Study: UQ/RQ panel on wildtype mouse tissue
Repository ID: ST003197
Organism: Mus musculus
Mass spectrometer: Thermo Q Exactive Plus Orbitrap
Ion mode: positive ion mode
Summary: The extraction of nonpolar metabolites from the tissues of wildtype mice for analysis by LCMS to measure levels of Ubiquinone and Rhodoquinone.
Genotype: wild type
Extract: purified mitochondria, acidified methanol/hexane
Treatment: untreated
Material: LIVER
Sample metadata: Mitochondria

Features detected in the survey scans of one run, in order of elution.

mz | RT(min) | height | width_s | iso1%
874.684 | 5.58 | 5.0e4 | 6 | -
901.717 | 5.58 | 3.3e4 | 10 | -
621.443 | 5.58 | 3.0e4 | 4 | -
788.500 | 5.58 | 3.0e4 | 4 | -
865.684 | 5.58 | 2.3e4 | 6 | -
600.607 | 5.58 | 2.2e4 | 18 | -
848.649 | 5.58 | 1.9e4 | 4 | -
916.666 | 5.59 | 5.7e4 | 6 | -
996.801 | 5.59 | 5.2e4 | 6 | 74
863.634 | 5.59 | 3.4e4 | 7 | -
847.670 | 5.59 | 3.0e4 | 7 | -
751.509 | 5.60 | 2.4e4 | 6 | -
661.504 | 5.60 | 2.2e4 | 7 | 41
842.718 | 5.61 | 5.6e4 | 9 | 65
793.585 | 5.61 | 1.9e4 | 4 | -
622.650 | 5.63 | 3.9e4 | 4 | -
937.724 | 5.65 | 5.1e4 | 30 | -
966.687 | 5.65 | 4.1e4 | 5 | -
938.746 | 5.65 | 4.0e4 | 9 | -
787.614 | 5.65 | 3.9e4 | 62 | -
885.693 | 5.65 | 3.7e4 | 18 | -
914.784 | 5.65 | 3.7e4 | 10 | -
758.569 | 5.65 | 3.3e4 | 74 | 62
890.644 | 5.65 | 3.3e4 | 3 | -
611.632 | 5.65 | 2.9e4 | 7 | -
880.755 | 5.65 | 2.6e4 | 15 | -
785.592 | 5.65 | 2.3e4 | 30 | -
936.702 | 5.65 | 2.2e4 | 11 | -
703.402 | 5.65 | 2.2e4 | 8 | -
809.586 | 5.65 | 2.0e4 | 39 | -
746.560 | 5.65 | 2.0e4 | 9 | -
931.658 | 5.65 | 1.9e4 | 8 | -
770.567 | 5.65 | 1.9e4 | 12 | -
763.521 | 5.65 | 1.9e4 | 16 | -
796.534 | 5.65 | 1.8e4 | 2 | -
906.759 | 5.66 | 7.6e4 | 5 | 59
911.709 | 5.66 | 7.5e4 | 23 | 59
869.589 | 5.66 | 5.9e4 | 5 | -
932.780 | 5.66 | 5.6e4 | 4 | 50
927.694 | 5.66 | 4.8e4 | 2 | -
632.504 | 5.66 | 3.7e4 | 4 | 43
910.691 | 5.66 | 3.2e4 | 21 | -
870.581 | 5.66 | 3.2e4 | 4 | -
953.712 | 5.66 | 3.1e4 | 4 | -
892.807 | 5.66 | 2.5e4 | 8 | -
888.775 | 5.67 | 4.6e4 | 11 | -
835.572 | 5.67 | 2.0e4 | 10 | -
881.771 | 5.67 | 2.0e4 | 7 | -
889.653 | 5.68 | 6.0e4 | 15 | -
871.744 | 5.68 | 5.4e4 | 14 | 69
969.705 | 5.68 | 2.8e4 | 7 | -
892.691 | 5.68 | 2.0e4 | 10 | -
845.735 | 5.68 | 1.9e4 | 9 | -
610.628 | 5.69 | 5.6e4 | 14 | -
916.690 | 5.69 | 4.9e4 | 4 | -
845.577 | 5.69 | 2.9e4 | 6 | -
890.797 | 5.70 | 3.1e4 | 8 | -
762.514 | 5.70 | 2.8e4 | 31 | -
636.640 | 5.70 | 2.4e4 | 4 | -
865.669 | 5.70 | 2.3e4 | 7 | -
845.728 | 5.70 | 2.2e4 | 10 | -
811.600 | 5.71 | 1.9e4 | 7 | -
692.698 | 5.74 | 4.1e4 | 7 | 38
697.650 | 5.74 | 2.9e4 | 8 | 40
856.577 | 5.74 | 2.9e4 | 9 | -
744.566 | 5.74 | 2.7e4 | 26 | -
661.496 | 5.74 | 2.0e4 | 22 | -
886.730 | 5.75 | 2.3e4 | 12 | 71
936.724 | 5.76 | 2.3e4 | 7 | -
605.408 | 5.76 | 2.0e4 | 10 | -
726.452 | 5.76 | 1.9e4 | 12 | -
957.669 | 5.77 | 3.4e4 | 6 | -
611.617 | 5.77 | 2.3e4 | 7 | -
789.506 | 5.77 | 2.0e4 | 9 | -
856.745 | 5.77 | 1.9e4 | 4 | -
912.724 | 5.78 | 3.1e4 | 7 | -
740.509 | 5.78 | 2.5e4 | 49 | -
732.546 | 5.78 | 2.2e4 | 12 | -
761.483 | 5.78 | 1.8e4 | 70 | -
658.509 | 5.79 | 2.9e4 | 124 | -
796.529 | 5.79 | 1.9e4 | 12 | -
974.810 | 5.80 | 2.8e4 | 15 | -
977.751 | 5.81 | 3.1e4 | 10 | -
665.581 | 5.81 | 2.2e4 | 9 | -
688.525 | 5.82 | 3.3e4 | 250 | -
635.463 | 5.82 | 3.2e4 | 82 | -
601.515 | 5.82 | 2.6e4 | 9 | -
660.493 | 5.82 | 2.6e4 | 108 | -
767.530 | 5.82 | 2.4e4 | 60 | -
669.423 | 5.82 | 2.4e4 | 4 | -
939.714 | 5.82 | 2.3e4 | 7 | -
612.508 | 5.82 | 1.9e4 | 52 | 54
620.438 | 5.83 | 8.8e4 | 291 | -
764.522 | 5.83 | 8.5e4 | 89 | -
636.666 | 5.83 | 6.9e4 | 6 | 51
628.499 | 5.83 | 4.3e4 | 283 | -
604.608 | 5.83 | 3.6e4 | 15 | -
647.510 | 5.83 | 3.5e4 | 7 | -
932.205 | 5.83 | 1.9e4 | 5 | 73
763.506 | 5.83 | 1.8e4 | 17 | -
932.693 | 5.84 | 3.3e4 | 6 | -
622.622 | 5.84 | 2.8e4 | 15 | 47
732.556 | 5.84 | 2.7e4 | 28 | -
621.430 | 5.84 | 2.5e4 | 10 | -
621.630 | 5.84 | 2.5e4 | 9 | -
975.802 | 5.84 | 2.2e4 | 7 | -
698.432 | 5.84 | 2.0e4 | 7 | -
950.821 | 5.85 | 2.4e4 | 10 | -
623.506 | 5.85 | 2.2e4 | 15 | 55
761.587 | 5.85 | 2.0e4 | 5 | -
983.680 | 5.86 | 8.8e4 | 7 | 69
978.751 | 5.86 | 2.1e4 | 10 | -
811.586 | 5.86 | 1.9e4 | 14 | -
610.615 | 5.87 | 5.0e4 | 9 | -
753.517 | 5.87 | 2.1e4 | 46 | -
903.565 | 5.87 | 2.1e4 | 4 | 35
793.593 | 5.87 | 1.9e4 | 3 | -
683.613 | 5.87 | 1.9e4 | 4 | -
908.794 | 5.90 | 4.1e4 | 5 | -
890.803 | 5.90 | 3.4e4 | 11 | -
862.672 | 5.90 | 2.6e4 | 4 | -
861.686 | 5.90 | 2.1e4 | 2 | -
913.721 | 5.91 | 5.2e4 | 15 | -
929.701 | 5.91 | 4.4e4 | 4 | 49
669.421 | 5.91 | 2.4e4 | 34 | -
774.588 | 5.91 | 1.9e4 | 44 | -
793.572 | 5.91 | 1.9e4 | 5 | -
839.642 | 5.92 | 2.8e4 | 10 | -
953.735 | 5.92 | 2.4e4 | 3 | -
936.701 | 5.92 | 2.3e4 | 11 | -
840.660 | 5.92 | 2.2e4 | 6 | -
886.712 | 5.92 | 1.9e4 | 8 | -
818.723 | 5.93 | 3.2e4 | 4 | 65
907.668 | 5.94 | 4.3e4 | 34 | -
959.682 | 5.94 | 3.5e4 | 21 | 69
912.711 | 5.94 | 3.1e4 | 21 | -
823.684 | 5.94 | 2.8e4 | 6 | 62
600.609 | 5.94 | 2.5e4 | 22 | -
768.545 | 5.94 | 2.5e4 | 22 | -
879.763 | 5.94 | 2.2e4 | 3 | -
874.797 | 5.94 | 1.9e4 | 4 | -
887.550 | 5.95 | 3.2e4 | 4 | 64
638.651 | 5.95 | 2.0e4 | 12 | -
853.741 | 5.96 | 2.8e4 | 10 | 55
900.794 | 5.96 | 2.3e4 | 9 | -
933.677 | 5.97 | 5.2e4 | 13 | -
935.681 | 5.97 | 3.5e4 | 8 | -
967.695 | 5.97 | 2.7e4 | 10 | -
791.543 | 5.97 | 2.0e4 | 10 | -
792.583 | 5.98 | 2.6e4 | 7 | 74
788.622 | 5.99 | 2.3e4 | 33 | -
649.426 | 5.99 | 1.9e4 | 4 | 51
685.433 | 6.00 | 8.7e4 | 12 | -
779.151 | 6.00 | 5.0e4 | 6 | 72
713.443 | 6.00 | 1.9e4 | 34 | -
939.731 | 6.01 | 4.6e4 | 6 | -
885.696 | 6.01 | 3.5e4 | 23 | -
868.691 | 6.01 | 3.0e4 | 5 | -
910.687 | 6.01 | 2.7e4 | 11 | -
938.733 | 6.01 | 2.3e4 | 18 | -
889.680 | 6.01 | 2.1e4 | 4 | -
835.575 | 6.01 | 2.1e4 | 14 | -
926.801 | 6.01 | 2.0e4 | 6 | -
785.599 | 6.01 | 1.9e4 | 10 | -
806.569 | 6.02 | 3.2e4 | 38 | 56
883.679 | 6.02 | 2.9e4 | 9 | -
956.717 | 6.02 | 2.6e4 | 5 | -
771.647 | 6.04 | 4.2e4 | 10 | -
934.812 | 6.04 | 3.3e4 | 4 | -
914.737 | 6.04 | 3.2e4 | 14 | -
611.620 | 6.04 | 2.4e4 | 15 | -
977.749 | 6.04 | 2.1e4 | 4 | -
930.717 | 6.05 | 2.9e4 | 7 | -
726.453 | 6.05 | 2.1e4 | 13 | -
682.490 | 6.05 | 1.8e4 | 51 | -
972.795 | 6.06 | 2.2e4 | 4 | 66
752.637 | 6.08 | 7.6e4 | 6 | 55
772.642 | 6.08 | 3.2e4 | 9 | -
986.700 | 6.08 | 3.0e4 | 7 | -
689.524 | 6.08 | 1.9e4 | 52 | -
723.509 | 6.10 | 2.5e4 | 20 | -
995.742 | 6.10 | 2.1e4 | 12 | 70
974.819 | 6.11 | 3.5e4 | 16 | 72
961.676 | 6.13 | 2.1e4 | 7 | -
731.488 | 6.13 | 2.1e4 | 38 | -
910.684 | 6.14 | 2.2e4 | 7 | -
613.610 | 6.15 | 4.5e4 | 13 | -
942.696 | 6.15 | 2.5e4 | 16 | -
905.697 | 6.15 | 2.2e4 | 4 | 82
884.773 | 6.15 | 1.9e4 | 7 | -
863.707 | 6.16 | 2.6e4 | 4 | -
858.774 | 6.16 | 2.5e4 | 4 | -
913.704 | 6.16 | 2.1e4 | 4 | -
742.628 | 6.17 | 1.8e4 | 7 | -
723.519 | 6.18 | 2.2e4 | 6 | 35
626.581 | 6.20 | 2.9e4 | 22 | -
751.532 | 6.20 | 2.0e4 | 7 | -
666.608 | 6.21 | 5.9e4 | 18 | 46
655.611 | 6.21 | 2.1e4 | 39 | -
726.466 | 6.21 | 1.9e4 | 17 | -
636.590 | 6.22 | 4.8e4 | 9 | 47
642.606 | 6.22 | 3.6e4 | 19 | -
976.834 | 6.22 | 2.5e4 | 14 | 63
744.573 | 6.22 | 2.1e4 | 41 | -
692.615 | 6.22 | 2.1e4 | 9 | -
881.636 | 6.22 | 2.0e4 | 11 | -
912.726 | 6.22 | 1.9e4 | 3 | -
623.505 | 6.22 | 1.9e4 | 17 | -
654.609 | 6.24 | 4.6e4 | 41 | -
995.733 | 6.24 | 2.3e4 | 12 | -
979.769 | 6.25 | 2.8e4 | 15 | -
885.696 | 6.26 | 2.4e4 | 7 | -
934.701 | 6.26 | 2.3e4 | 36 | -
649.520 | 6.26 | 2.2e4 | 7 | 61
820.598 | 6.26 | 2.1e4 | 8 | 54
622.612 | 6.26 | 1.9e4 | 2 | -
871.573 | 6.27 | 7.2e4 | 6 | 60
985.698 | 6.27 | 6.7e4 | 8 | 67
605.415 | 6.27 | 1.9e4 | 37 | -
695.636 | 6.28 | 1.9e4 | 8 | -
748.554 | 6.29 | 2.0e4 | 37 | -
642.504 | 6.30 | 2.7e4 | 30 | -
667.615 | 6.31 | 2.7e4 | 4 | -
773.447 | 6.31 | 2.1e4 | 9 | -
796.529 | 6.31 | 2.1e4 | 10 | -
762.558 | 6.31 | 2.0e4 | 10 | -
670.626 | 6.32 | 4.0e4 | 44 | -
926.821 | 6.32 | 2.9e4 | 7 | -
751.521 | 6.32 | 1.9e4 | 9 | -
792.590 | 6.32 | 1.9e4 | 5 | -
613.615 | 6.33 | 6.6e4 | 118 | -
694.634 | 6.33 | 4.0e4 | 43 | -
931.713 | 6.33 | 3.3e4 | 5 | -
608.615 | 6.33 | 2.9e4 | 4 | -
871.728 | 6.33 | 2.8e4 | 8 | -
910.696 | 6.33 | 2.5e4 | 6 | -
732.555 | 6.33 | 2.3e4 | 21 | -
910.785 | 6.33 | 2.1e4 | 5 | -
811.571 | 6.33 | 2.1e4 | 10 | -
885.687 | 6.33 | 2.0e4 | 6 | -
677.475 | 6.33 | 2.0e4 | 20 | -
622.624 | 6.33 | 1.9e4 | 4 | -
915.727 | 6.34 | 4.0e4 | 6 | -
913.704 | 6.34 | 2.9e4 | 31 | -
963.694 | 6.34 | 2.2e4 | 12 | -
609.600 | 6.34 | 1.8e4 | 22 | -
686.432 | 6.35 | 2.4e4 | 6 | -
611.579 | 6.36 | 5.2e4 | 10 | -
672.529 | 6.36 | 4.0e4 | 233 | -
601.517 | 6.36 | 3.4e4 | 9 | -
633.644 | 6.36 | 3.0e4 | 29 | -
835.573 | 6.36 | 2.2e4 | 27 | -
908.678 | 6.36 | 2.1e4 | 13 | -
649.437 | 6.36 | 2.1e4 | 30 | -
734.739 | 6.36 | 2.1e4 | 7 | 53
753.509 | 6.36 | 2.0e4 | 17 | -
604.608 | 6.37 | 5.4e4 | 27 | 44
618.628 | 6.37 | 2.9e4 | 47 | -
652.638 | 6.37 | 2.4e4 | 6 | -
935.692 | 6.38 | 7.9e4 | 14 | 54
820.742 | 6.38 | 4.1e4 | 7 | 55
941.699 | 6.38 | 3.7e4 | 10 | -
880.762 | 6.38 | 3.5e4 | 6 | -
842.674 | 6.38 | 3.3e4 | 10 | 61
961.694 | 6.38 | 3.3e4 | 10 | 90
855.759 | 6.38 | 3.3e4 | 9 | -
892.676 | 6.38 | 2.6e4 | 17 | -
631.546 | 6.38 | 2.3e4 | 2 | -
796.546 | 6.38 | 2.0e4 | 11 | -
669.424 | 6.38 | 2.0e4 | 6 | 52
746.561 | 6.38 | 2.0e4 | 47 | -
811.586 | 6.38 | 1.9e4 | 6 | -
901.820 | 6.39 | 5.2e4 | 7 | -
871.720 | 6.39 | 3.2e4 | 7 | -
912.709 | 6.39 | 3.0e4 | 14 | -
825.703 | 6.41 | 4.0e4 | 9 | 68
954.856 | 6.41 | 2.2e4 | 4 | -
758.572 | 6.41 | 2.1e4 | 17 | -
704.519 | 6.41 | 2.0e4 | 113 | -
841.668 | 6.42 | 5.2e4 | 9 | -
608.604 | 6.42 | 2.6e4 | 7 | -
928.724 | 6.42 | 2.4e4 | 4 | -
791.545 | 6.44 | 1.8e4 | 14 | -
810.563 | 6.46 | 3.0e4 | 12 | -
913.717 | 6.46 | 2.7e4 | 11 | -
751.526 | 6.46 | 2.4e4 | 18 | -
716.559 | 6.46 | 2.3e4 | 7 | -
614.488 | 6.47 | 3.0e4 | 72 | -
810.564 | 6.47 | 2.6e4 | 39 | -
631.540 | 6.48 | 2.0e4 | 19 | -
879.641 | 6.49 | 5.4e4 | 2 | -
652.630 | 6.49 | 3.8e4 | 36 | -
624.600 | 6.49 | 3.2e4 | 42 | -
942.699 | 6.49 | 2.0e4 | 4 | -
796.527 | 6.49 | 1.9e4 | 4 | -
956.776 | 6.50 | 5.9e4 | 14 | -
649.634 | 6.50 | 3.1e4 | 26 | -
806.570 | 6.50 | 2.0e4 | 28 | -
971.746 | 6.51 | 7.9e4 | 15 | -
685.419 | 6.51 | 7.3e4 | 19 | -
682.634 | 6.51 | 5.3e4 | 43 | -
957.765 | 6.51 | 3.6e4 | 4 | -
698.661 | 6.51 | 3.0e4 | 17 | -
608.616 | 6.51 | 2.1e4 | 5 | -
600.608 | 6.51 | 2.0e4 | 27 | -
637.603 | 6.52 | 2.0e4 | 16 | -
987.714 | 6.54 | 3.8e4 | 7 | 66
953.857 | 6.54 | 3.2e4 | 10 | -
689.526 | 6.54 | 1.9e4 | 28 | -
648.631 | 6.55 | 5.9e4 | 38 | -
683.640 | 6.55 | 2.7e4 | 39 | -
947.736 | 6.56 | 6.7e4 | 10 | 39
622.617 | 6.56 | 3.9e4 | 39 | 51
976.832 | 6.56 | 2.3e4 | 9 | -
702.524 | 6.56 | 2.0e4 | 4 | -
880.632 | 6.58 | 4.8e4 | 18 | -
758.573 | 6.59 | 1.8e4 | 39 | -
955.774 | 6.61 | 8.4e4 | 15 | -
972.746 | 6.62 | 6.2e4 | 15 | -
886.799 | 6.62 | 4.0e4 | 7 | 60
911.704 | 6.62 | 3.6e4 | 9 | -
892.703 | 6.62 | 3.2e4 | 9 | -
961.698 | 6.62 | 2.4e4 | 10 | 74
942.694 | 6.62 | 2.1e4 | 11 | -
685.434 | 6.63 | 7.2e4 | 16 | -
860.775 | 6.63 | 6.2e4 | 7 | 59
865.726 | 6.63 | 6.0e4 | 6 | 64
907.701 | 6.64 | 5.1e4 | 3 | 74
891.711 | 6.64 | 5.0e4 | 7 | -
710.512 | 6.64 | 2.3e4 | 49 | -
882.693 | 6.65 | 3.9e4 | 6 | -
933.692 | 6.65 | 3.0e4 | 33 | -
661.503 | 6.66 | 2.4e4 | 60 | -
839.724 | 6.66 | 2.1e4 | 6 | -
834.759 | 6.66 | 2.1e4 | 8 | -
642.506 | 6.67 | 2.5e4 | 12 | -
855.683 | 6.67 | 1.9e4 | 5 | 51
891.688 | 6.68 | 4.1e4 | 14 | -
636.601 | 6.68 | 4.0e4 | 30 | 39
686.430 | 6.68 | 3.8e4 | 30 | 23
726.456 | 6.68 | 2.1e4 | 25 | -
751.534 | 6.68 | 2.0e4 | 5 | -
976.837 | 6.71 | 3.5e4 | 8 | 66
664.625 | 6.72 | 5.3e4 | 41 | 51
941.696 | 6.72 | 2.8e4 | 12 | -
936.705 | 6.72 | 2.3e4 | 15 | -
997.765 | 6.72 | 2.3e4 | 6 | 65
884.670 | 6.72 | 1.9e4 | 6 | -
981.785 | 6.73 | 2.5e4 | 5 | 78
981.796 | 6.74 | 2.8e4 | 8 | 71
695.638 | 6.75 | 2.1e4 | 25 | -
739.501 | 6.76 | 1.9e4 | 9 | -
956.763 | 6.78 | 2.7e4 | 6 | 72
928.853 | 6.78 | 2.6e4 | 5 | -
883.664 | 6.78 | 2.5e4 | 9 | -
778.682 | 6.78 | 2.3e4 | 7 | 50
645.504 | 6.79 | 2.0e4 | 28 | -
963.711 | 6.81 | 3.4e4 | 15 | -
982.869 | 6.81 | 2.0e4 | 6 | 64
964.714 | 6.82 | 4.1e4 | 12 | 70
751.526 | 6.82 | 1.9e4 | 67 | -
940.709 | 6.84 | 2.1e4 | 7 | -
634.454 | 6.87 | 6.9e4 | 279 | 41
601.529 | 6.87 | 5.0e4 | 4 | -
602.519 | 6.87 | 2.3e4 | 6 | -
904.853 | 6.87 | 2.0e4 | 4 | -
937.703 | 6.88 | 7.6e4 | 16 | -
939.698 | 6.88 | 4.7e4 | 15 | -
633.641 | 6.88 | 3.2e4 | 15 | -
913.711 | 6.88 | 2.6e4 | 7 | -
915.701 | 6.88 | 2.2e4 | 4 | -
872.719 | 6.88 | 2.0e4 | 3 | -
677.472 | 6.88 | 2.0e4 | 14 | -
748.552 | 6.88 | 1.8e4 | 18 | -
938.702 | 6.93 | 4.8e4 | 16 | -
850.786 | 6.93 | 3.5e4 | 10 | -
874.268 | 6.93 | 2.0e4 | 5 | 63
605.419 | 6.93 | 1.9e4 | 40 | -
649.445 | 6.94 | 2.4e4 | 29 | -
732.558 | 6.94 | 2.3e4 | 32 | -
685.421 | 6.95 | 6.4e4 | 5 | -
827.720 | 6.95 | 3.9e4 | 7 | 59
843.693 | 6.95 | 3.3e4 | 7 | 65
853.170 | 6.95 | 2.7e4 | 6 | 68
669.422 | 6.95 | 2.0e4 | 49 | -
931.776 | 6.96 | 7.1e4 | 16 | 65
948.745 | 6.96 | 4.0e4 | 14 | -
883.666 | 6.96 | 3.0e4 | 7 | -
625.399 | 6.96 | 2.8e4 | 134 | -
811.572 | 6.96 | 1.9e4 | 20 | -
822.764 | 6.96 | 1.9e4 | 6 | -
912.708 | 6.97 | 3.8e4 | 28 | -
913.698 | 6.97 | 3.1e4 | 10 | -
723.508 | 6.97 | 2.5e4 | 83 | -
926.829 | 6.98 | 4.3e4 | 30 | -
957.792 | 6.98 | 3.6e4 | 7 | 62
973.761 | 6.99 | 3.0e4 | 12 | 74
638.617 | 7.00 | 3.3e4 | 25 | -
883.675 | 7.01 | 2.9e4 | 5 | -
651.648 | 7.01 | 1.9e4 | 39 | -
